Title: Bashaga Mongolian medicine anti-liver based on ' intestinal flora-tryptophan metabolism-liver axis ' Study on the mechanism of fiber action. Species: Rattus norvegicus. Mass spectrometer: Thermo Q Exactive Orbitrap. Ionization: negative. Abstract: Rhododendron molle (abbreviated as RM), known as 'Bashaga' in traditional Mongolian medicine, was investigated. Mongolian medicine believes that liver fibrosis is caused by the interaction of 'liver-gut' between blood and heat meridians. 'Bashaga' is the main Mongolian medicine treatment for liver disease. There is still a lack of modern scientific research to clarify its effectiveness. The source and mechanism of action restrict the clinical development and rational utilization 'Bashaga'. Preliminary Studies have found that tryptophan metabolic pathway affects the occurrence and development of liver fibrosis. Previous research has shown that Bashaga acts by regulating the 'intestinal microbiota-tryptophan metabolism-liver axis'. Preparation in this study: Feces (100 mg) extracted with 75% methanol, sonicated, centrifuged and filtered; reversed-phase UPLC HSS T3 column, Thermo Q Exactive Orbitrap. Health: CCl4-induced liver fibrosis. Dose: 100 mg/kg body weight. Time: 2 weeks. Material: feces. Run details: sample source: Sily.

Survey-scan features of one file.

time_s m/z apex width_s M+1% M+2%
349 534.3068 2.4e5 9 - -
349 126.9036 2.2e5 17 - -
349 571.1960 2.1e5 11 - -
349 355.2487 7.9e4 9 - -
351 622.2653 4.2e5 11 - -
351 649.2677 3.2e5 9 - -
351 459.1787 3.0e5 7 - -
351 695.2735 2.8e5 9 - -
351 403.2484 2.5e5 13 - -
351 605.2763 1.5e5 9 - -
351 558.3644 1.4e5 15 - -
351 451.3059 1.2e5 13 - -
351 585.3999 1.2e5 32 - -
351 409.2590 9.2e4 32 - -
351 564.3169 8.2e4 32 - -
353 491.2096 3.7e5 9 - -
353 315.2175 1.9e5 9 - -
353 427.2611 1.4e5 7 - -
353 534.1922 1.4e5 9 - -
353 570.3640 7.7e4 13 - -
356 497.2934 4.4e5 21 34 -
356 349.2147 4.2e5 6 - -
356 287.2224 4.0e5 9 - -
356 164.8350 3.8e5 58 - -
356 549.2517 3.6e5 11 38 -
356 538.3530 3.2e5 15 - -
356 191.8541 2.8e5 151 - -
356 399.1842 1.5e5 13 - -
356 309.2069 1.3e5 17 - -
356 279.7963 9.2e4 28 - -
356 459.1142 8.5e4 13 - -
356 349.2379 8.5e4 11 - -
356 176.8359 6.9e4 19 - -
356 379.2488 5.1e4 28 - -
356 158.9774 4.7e4 54 - -
358 584.2835 4.5e5 11 26 -
358 679.2156 3.1e5 9 - -
358 523.3090 2.3e5 13 - -
358 562.3011 1.8e5 13 - -
358 891.5943 1.6e5 9 - -
358 510.3256 1.6e5 6 - -
358 494.3959 1.5e5 9 - -
358 225.9259 1.4e5 30 - -
358 487.1736 1.3e5 9 - -
358 307.1912 1.3e5 9 - -
358 419.2913 1.1e5 19 - -
358 158.8455 7.9e4 39 - -
358 681.2166 7.5e4 9 - -
358 389.1994 5.7e4 24 - -
358 533.3478 4.6e4 43 - -
360 221.1539 5.2e5 11 - -
360 425.2461 4.4e5 11 33 -
360 489.3584 3.3e5 13 29 -
360 569.1792 2.7e5 13 29 -
360 365.2326 2.5e5 9 - -
360 645.2358 2.3e5 11 - -
360 652.1976 2.3e5 9 - -
360 550.1107 1.6e5 13 - -
360 477.3582 1.6e5 15 - -
360 361.1630 1.4e5 9 - -
360 401.1999 1.4e5 11 - -
360 220.1461 1.3e5 6 - -
360 401.2804 1.3e5 11 - -
360 465.2975 1.2e5 11 - -
360 335.2224 7.0e4 11 - -
360 507.2779 5.3e4 19 - -
362 463.3427 4.2e5 28 31 -
362 474.2469 3.3e5 15 - -
362 519.2779 3.1e5 11 - -
362 513.3427 2.6e5 13 - -
362 552.1888 2.1e5 13 - -
362 542.1609 1.7e5 11 17 -
362 279.1599 1.5e5 9 - -
362 554.3475 1.5e5 6 - -
362 447.2280 1.2e5 11 - -
362 386.2908 1.2e5 17 - -
362 603.1866 1.1e5 9 - -
362 519.2271 1.1e5 13 - -
362 552.1079 1.1e5 13 - -
362 578.1816 1.0e5 15 - -
362 208.9356 9.6e4 28 - -
362 512.3228 9.6e4 28 - -
362 451.2154 7.1e4 13 - -
362 510.3517 6.7e4 26 - -
362 251.2012 5.9e4 11 - -
364 311.2225 4.2e5 15 18 -
364 540.3056 8.3e4 11 - -
364 226.8006 6.6e4 56 - -
364 225.1489 5.9e4 63 - -
364 589.3016 5.8e4 9 - -
364 555.2977 4.6e4 15 - -
364 188.9321 4.6e4 19 - -
364 320.8863 4.2e4 17 - -
364 447.2747 4.0e4 19 - -
364 524.3666 3.8e4 15 - -
366 525.2880 1.3e5 22 - -
366 527.2673 7.1e4 24 - -
366 381.2274 4.9e4 22 - -
366 671.3430 3.7e4 19 - -
368 748.3880 2.0e5 9 - -
